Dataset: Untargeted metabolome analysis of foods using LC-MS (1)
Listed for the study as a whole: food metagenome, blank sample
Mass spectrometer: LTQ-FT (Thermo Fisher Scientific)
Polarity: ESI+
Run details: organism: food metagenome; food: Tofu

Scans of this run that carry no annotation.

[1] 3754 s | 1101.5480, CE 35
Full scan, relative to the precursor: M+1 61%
intense (above 30% of base peak): 1082.590 1081.512 949.251 | moderate (5-30%): 898.402 694.544 678.207

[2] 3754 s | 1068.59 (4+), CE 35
intense (above 30% of base peak): 1998.630 1996.221 1985.349 1982.616 1979.687 1964.012 1942.231 987.276 | moderate (5-30%): 1987.044 1960.214 1951.740 1925.911 1912.367 1909.869 1876.007 1509.065 1375.490 1374.854 1324.067 1232.893 1219.618 1006.399

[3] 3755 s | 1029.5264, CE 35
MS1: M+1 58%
intense (above 30% of base peak): 997.092 865.089 705.264 | moderate (5-30%): 328.642

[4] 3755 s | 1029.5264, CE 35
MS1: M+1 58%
intense (above 30% of base peak): 1013.880 968.028 881.905 470.280 423.216 | moderate (5-30%): 608.784

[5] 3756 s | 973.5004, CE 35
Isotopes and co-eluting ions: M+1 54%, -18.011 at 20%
intense (above 30% of base peak): 915.675 799.370 577.327 527.433 472.214 381.381 | moderate (5-30%): 957.263 938.674 910.886 748.717 747.648 622.447 615.525 456.339

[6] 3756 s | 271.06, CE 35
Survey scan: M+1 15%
intense (above 30% of base peak): 253.105 243.054 214.996 152.975 | moderate (5-30%): 244.188 225.148 187.012 159.043 149.045 144.979 | faint (below 5%): 254.097 229.126 227.102 201.213 196.967 175.125 172.983 168.797 164.861 153.991 147.067 133.002

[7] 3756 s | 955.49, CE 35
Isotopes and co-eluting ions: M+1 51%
intense (above 30% of base peak): 947.083 937.734 910.121 706.904 703.432 594.204 581.522 580.830 471.028 423.350 309.707 277.304 | moderate (5-30%): 865.314 794.756 401.296

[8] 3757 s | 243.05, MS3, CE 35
intense (above 30% of base peak): 215.002 | moderate (5-30%): 200.127 187.287 175.112 165.105 158.900 149.069 131.173 | faint (below 5%): 241.045 225.317 173.180 144.865 133.113

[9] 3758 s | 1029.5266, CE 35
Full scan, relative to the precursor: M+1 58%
intense (above 30% of base peak): 1004.370 705.592 699.051 643.640 562.218

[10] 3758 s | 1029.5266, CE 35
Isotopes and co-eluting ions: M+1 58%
intense (above 30% of base peak): 706.551 668.348 | moderate (5-30%): 504.478

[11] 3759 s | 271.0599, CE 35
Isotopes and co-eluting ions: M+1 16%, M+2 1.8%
intense (above 30% of base peak): 253.083 243.049 215.047 152.996 | moderate (5-30%): 254.161 244.155 225.120 187.097 158.971 148.971 144.952 | faint (below 5%): 229.155 227.079 215.985 201.047 197.064 181.141 175.137 159.896 153.953 132.908 119.117

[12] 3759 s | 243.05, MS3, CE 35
intense (above 30% of base peak): 215.084 | moderate (5-30%): 225.137 164.932 159.057 149.066 | faint (below 5%): 201.203 197.386 171.123 168.994 160.007 145.001 133.177 131.021

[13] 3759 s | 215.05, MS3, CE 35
intense (above 30% of base peak): 197.103 186.991 173.098 169.238 | moderate (5-30%): 198.192 167.114 147.120 145.429 | faint (below 5%): 71.102

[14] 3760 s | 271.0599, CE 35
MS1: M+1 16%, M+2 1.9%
intense (above 30% of base peak): 253.055 243.115 215.056 152.907 | moderate (5-30%): 254.141 225.107 187.022 159.008 148.971 145.014 | faint (below 5%): 244.122 229.090 227.184 216.204 210.972 203.125 201.076 196.976 181.112 164.985 154.018 132.953

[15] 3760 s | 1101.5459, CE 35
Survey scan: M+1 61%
intense (above 30% of base peak): 1072.260 1056.862 804.122 796.566 | moderate (5-30%): 1087.252 912.927 443.058

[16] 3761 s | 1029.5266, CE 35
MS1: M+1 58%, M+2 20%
intense (above 30% of base peak): 955.436 914.546 | moderate (5-30%): 755.860

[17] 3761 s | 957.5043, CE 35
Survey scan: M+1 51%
intense (above 30% of base peak): 615.315 597.331 579.353 439.221 | moderate (5-30%): 938.903 920.457 913.761 837.966 810.312 795.304 777.010 740.002 648.482 647.516 635.231 633.291 614.499 582.653 455.245 420.975 320.768 275.278

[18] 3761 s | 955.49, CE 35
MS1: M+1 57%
intense (above 30% of base peak): 858.266 653.377 628.998 | moderate (5-30%): 945.756 892.531 858.966 581.596 453.194

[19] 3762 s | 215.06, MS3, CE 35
intense (above 30% of base peak): 197.105 187.114 169.010 | moderate (5-30%): 184.765 173.016 159.127 147.030 | faint (below 5%): 213.241 152.102 80.874

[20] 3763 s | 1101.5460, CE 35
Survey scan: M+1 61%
intense (above 30% of base peak): 1040.068 1007.951 910.379 | moderate (5-30%): 1055.566 1047.091 1035.443 797.348

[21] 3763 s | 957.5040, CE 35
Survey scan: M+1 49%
intense (above 30% of base peak): 597.259 421.431 | moderate (5-30%): 939.467 910.492 795.406 649.350 615.140 595.104 439.054 403.307 301.122

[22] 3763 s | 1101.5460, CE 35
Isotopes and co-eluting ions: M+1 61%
intense (above 30% of base peak): 1025.942 1018.052 832.011 799.216 391.230 | moderate (5-30%): 952.801 469.217

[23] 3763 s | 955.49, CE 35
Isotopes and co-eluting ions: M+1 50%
intense (above 30% of base peak): 940.425 898.158 882.679 808.817 727.122 595.135 562.075 423.470 | moderate (5-30%): 593.977 572.800 426.779

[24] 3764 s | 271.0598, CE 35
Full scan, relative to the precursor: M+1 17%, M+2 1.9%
intense (above 30% of base peak): 254.068 253.068 244.071 243.088 216.095 215.049 154.030 152.922 149.056 | moderate (5-30%): 226.053 225.077 188.091 186.931 165.090 160.073 158.999 150.002 146.013 145.074 | faint (below 5%): 255.093 228.064 197.081

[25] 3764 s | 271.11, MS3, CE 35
intense (above 30% of base peak): 253.913 244.040 243.064 216.108 215.413 187.147 152.911 | moderate (5-30%): 252.979 182.217 159.162 145.003 103.997 85.263 61.155

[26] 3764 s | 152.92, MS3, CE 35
intense (above 30% of base peak): 110.417

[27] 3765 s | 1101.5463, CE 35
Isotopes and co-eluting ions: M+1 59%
intense (above 30% of base peak): 1093.622 1013.693 1012.468 | moderate (5-30%): 1085.263 1062.173 977.177 952.621 646.030

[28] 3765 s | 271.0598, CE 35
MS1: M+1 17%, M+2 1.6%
intense (above 30% of base peak): 254.118 253.129 244.096 243.047 216.045 215.061 153.966 152.956 149.023 | moderate (5-30%): 226.132 225.053 198.204 188.080 186.979 160.004 158.967 150.030 146.023 145.043 | faint (below 5%): 228.134 197.081 132.926

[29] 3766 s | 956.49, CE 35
intense (above 30% of base peak): 927.419 924.304 921.325 648.132 594.223 564.014 | moderate (5-30%): 928.194 920.647 814.557 586.214 462.972 418.345 406.170 341.973

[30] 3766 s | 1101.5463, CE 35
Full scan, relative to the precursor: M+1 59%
intense (above 30% of base peak): 990.812 775.508 671.601 624.284 474.120 | moderate (5-30%): 833.047 567.983 521.859

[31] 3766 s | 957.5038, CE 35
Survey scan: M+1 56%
intense (above 30% of base peak): 899.386 795.100 689.360 688.198 634.974 615.245 581.596 457.251 439.725 | moderate (5-30%): 818.097 798.582 764.807 690.384 667.476 599.176 595.013 549.519 547.653 441.202 438.936 422.464

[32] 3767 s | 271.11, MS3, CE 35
intense (above 30% of base peak): 253.860 253.176 243.154 224.970 215.135 158.937 153.011 | moderate (5-30%): 165.123 149.339 144.904 131.077 | faint (below 5%): 124.438

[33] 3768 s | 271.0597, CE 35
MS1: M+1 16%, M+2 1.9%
intense (above 30% of base peak): 254.115 253.057 244.090 243.018 216.100 215.081 154.030 153.000 | moderate (5-30%): 226.088 225.006 187.094 164.913 159.995 158.962 150.042 148.977 146.062 144.944 | faint (below 5%): 228.146 198.083 197.062 188.036

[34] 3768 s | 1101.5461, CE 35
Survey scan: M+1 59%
intense (above 30% of base peak): 1084.558 1071.943 890.036 820.615

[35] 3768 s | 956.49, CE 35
intense (above 30% of base peak): 938.338 897.796 634.214 625.060 619.758 594.195 356.777 | moderate (5-30%): 951.509 852.751 821.598 816.893 595.157 525.383 454.708

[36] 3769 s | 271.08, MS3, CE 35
intense (above 30% of base peak): 243.193 215.065 152.916 | moderate (5-30%): 253.093 228.942 227.020 225.186 209.282 186.771 176.669 164.904 154.121 148.952 144.772 133.050 125.053 | faint (below 5%): 169.179 159.110 149.917 130.997 128.972 121.203

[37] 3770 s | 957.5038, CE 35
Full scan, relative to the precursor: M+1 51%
intense (above 30% of base peak): 899.915 883.588 689.108 616.037 614.664 598.369 597.276 596.137 594.333 502.880 440.367 439.307 422.446 421.400 | moderate (5-30%): 846.575 826.323 715.871 632.801 563.102 447.401 365.120 281.227

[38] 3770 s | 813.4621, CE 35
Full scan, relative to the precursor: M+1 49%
intense (above 30% of base peak): 615.363 597.528 457.450 439.345 | moderate (5-30%): 795.430 794.630 777.227 651.249 645.163 633.509 632.654 579.551 399.361 347.187 333.106 | faint (below 5%): 791.176 776.498 595.843 567.648 535.536 489.247 381.405

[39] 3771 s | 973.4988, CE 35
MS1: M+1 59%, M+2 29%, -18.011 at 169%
intense (above 30% of base peak): 926.753 880.802 595.272 455.288 | moderate (5-30%): 956.331 937.792 849.664 841.650 828.891 827.199 720.384 649.055 637.661 613.725 559.287 473.210 443.010 419.301 397.105 | faint (below 5%): 631.289 445.344 409.406

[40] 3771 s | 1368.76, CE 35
intense (above 30% of base peak): 1351.509 1343.022 914.182 861.552 | moderate (5-30%): 1302.229 1243.874 1228.345

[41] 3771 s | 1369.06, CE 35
intense (above 30% of base peak): 1341.793 1299.941 1296.014 1293.506 1275.825 1246.669 1239.945 1030.524 842.605 | moderate (5-30%): 1355.917 1098.526 1069.985 885.136 836.623

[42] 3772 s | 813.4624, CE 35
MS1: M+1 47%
intense (above 30% of base peak): 632.906 615.472 614.871 597.262 457.369 439.456 | moderate (5-30%): 800.890 794.458 769.345 649.579 579.466 421.418 399.485 381.226 277.061 | faint (below 5%): 803.769 677.165 475.102 379.305 313.187 273.131 245.215

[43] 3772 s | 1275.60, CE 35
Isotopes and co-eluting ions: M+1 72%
intense (above 30% of base peak): 1083.340 1069.132 914.949 808.252 645.334

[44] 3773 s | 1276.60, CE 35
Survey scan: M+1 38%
intense (above 30% of base peak): 1244.309 1180.288 1155.734 1012.021 731.464 725.159 624.947 | moderate (5-30%): 720.039 451.919 421.688

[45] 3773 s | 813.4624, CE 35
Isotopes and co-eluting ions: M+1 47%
intense (above 30% of base peak): 795.914 616.444 615.337 598.333 597.137 458.298 457.275 440.157 439.404 422.393 | moderate (5-30%): 738.983 633.947 633.009 580.323 579.310 454.094 421.471 403.805 352.354 351.106 339.736 233.135

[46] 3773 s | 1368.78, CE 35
intense (above 30% of base peak): 1244.726 1088.777 911.880 | moderate (5-30%): 1082.157 694.041 588.169

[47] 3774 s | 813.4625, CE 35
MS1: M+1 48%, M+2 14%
intense (above 30% of base peak): 615.186 597.431 457.326 439.477 | moderate (5-30%): 632.975 615.861 579.372 438.854 421.436 | faint (below 5%): 794.395 684.685 565.088 553.783 499.312 474.707 455.498 399.164 365.151 351.371 345.340 325.274 283.115

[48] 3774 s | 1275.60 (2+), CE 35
intense (above 30% of base peak): 1981.456 1957.020 1935.490 | moderate (5-30%): 1999.911 1991.953 1988.146 1986.411 1983.040 1979.100 1975.958 1971.431 1966.691 1938.154 1927.987 1917.034 1913.998 1907.840 1905.768 1894.581 1889.871 1789.367 1777.109

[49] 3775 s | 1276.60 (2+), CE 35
intense (above 30% of base peak): 1997.578 1986.394 1976.188 | moderate (5-30%): 1999.991 1999.023 1998.374 1992.661 1991.336 1984.053 1983.346 1963.987 1962.376 1959.364 1941.753 1936.062 1923.707 1920.235 1911.878 1907.443 1883.699 1821.576 1775.158

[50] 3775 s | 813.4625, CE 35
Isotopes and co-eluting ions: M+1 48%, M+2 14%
intense (above 30% of base peak): 616.396 615.302 597.363 457.251 439.227 421.327 | moderate (5-30%): 650.851 634.305 633.207 632.495 598.450 579.394 458.379 440.221 422.482 399.312 351.205 | faint (below 5%): 678.807 474.361 365.223 338.775 269.843

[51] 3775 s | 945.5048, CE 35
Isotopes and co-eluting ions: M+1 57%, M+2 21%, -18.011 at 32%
intense (above 30% of base peak): 615.360 597.402 588.980 457.416 439.791 439.125 420.940 | moderate (5-30%): 769.151 747.236 588.256 579.278 570.999 479.038 381.397

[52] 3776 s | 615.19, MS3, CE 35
intense (above 30% of base peak): 597.395 579.426 | moderate (5-30%): 587.175 573.484 553.569 543.416 513.132 459.165 439.266 421.359 419.379 371.262 351.215 335.366 333.075 309.255 263.282 219.069 | faint (below 5%): 549.409 365.168 353.718 317.208

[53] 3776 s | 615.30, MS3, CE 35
intense (above 30% of base peak): 597.569 439.392 405.482 375.097 346.144 324.880 211.324

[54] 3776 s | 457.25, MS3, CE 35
intense (above 30% of base peak): 439.359 391.227 243.011 237.202 215.072 203.310 | moderate (5-30%): 363.192

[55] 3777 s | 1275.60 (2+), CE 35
intense (above 30% of base peak): 1996.187 1985.512 1984.090 1969.671 1966.126 1965.227 1954.918 1954.241 1933.742 1932.999 | moderate (5-30%): 1997.664 1980.046 1963.430 1962.420 1959.511 1957.655 1943.195 1924.167 1919.536 1910.562 1897.082 1666.522

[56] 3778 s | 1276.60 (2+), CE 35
intense (above 30% of base peak): 1985.196 1949.985 1918.731 1870.024 | moderate (5-30%): 1999.928 1998.657 1988.858 1970.281 1964.218 1962.781 1960.961 1954.751 1944.405 1928.325 1916.409 1856.159 1853.622 615.329 | faint (below 5%): 1992.867 1990.885 1987.105 1980.323

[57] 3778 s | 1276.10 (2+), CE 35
intense (above 30% of base peak): 1990.421 1976.630 1961.675 1935.398 1933.142 1930.240 1927.926 1902.357 1854.984 | moderate (5-30%): 1995.970 1994.493 1979.428 1972.318 1971.596 1968.985 1958.611 1955.880 1942.713 1932.460 1923.651 1881.880 1848.805

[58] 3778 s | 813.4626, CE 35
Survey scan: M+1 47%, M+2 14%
intense (above 30% of base peak): 616.406 615.533 598.084 458.347 457.331 440.320 439.366 422.401 | moderate (5-30%): 652.222 634.115 633.447 598.728 580.259 570.643 421.323 380.126 246.134 229.202 | faint (below 5%): 632.444 404.179 403.226 352.160

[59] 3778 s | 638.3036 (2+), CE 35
intense (above 30% of base peak): 1256.981 886.820 591.718 309.062

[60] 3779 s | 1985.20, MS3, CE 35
intense (above 30% of base peak): 1974.857 1969.543 1963.930 1958.025 1955.810 1949.755 1940.179 1913.726 1901.187 | moderate (5-30%): 1977.762 1967.468 1947.411 1934.781 1930.698 1927.498 1926.137 1911.816 1905.777 1900.142 1898.042 1886.727 1802.198

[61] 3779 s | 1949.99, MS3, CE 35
intense (above 30% of base peak): 1932.844 1922.041 1920.741 1912.740 | moderate (5-30%): 1947.885 1943.820 1941.535 1937.062 1935.401 1930.459 1913.876 1866.537 1864.919 1859.135 1838.383 1735.337 | faint (below 5%): 1936.302 1927.043 1919.074 1910.004 1889.013 1878.126

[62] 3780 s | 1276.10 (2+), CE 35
intense (above 30% of base peak): 1984.955 1984.082 1978.535 | moderate (5-30%): 1998.150 1995.736 1989.564 1976.719 1963.550 1958.839 1944.844 1896.611 1895.457 1857.304 1849.760 | faint (below 5%): 1998.847 1997.436 1943.633 1938.074 1925.501 1899.091 1835.630 1816.635

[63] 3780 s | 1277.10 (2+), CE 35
intense (above 30% of base peak): 1978.542 1956.168 1952.833 1932.424 1896.110 1814.860 | moderate (5-30%): 1998.673 1997.076 1995.368 1979.653 1977.466 1968.279 1961.615 1944.465 1939.473 1937.735 1936.612 1910.721 1837.606 1784.654 1089.271 422.581
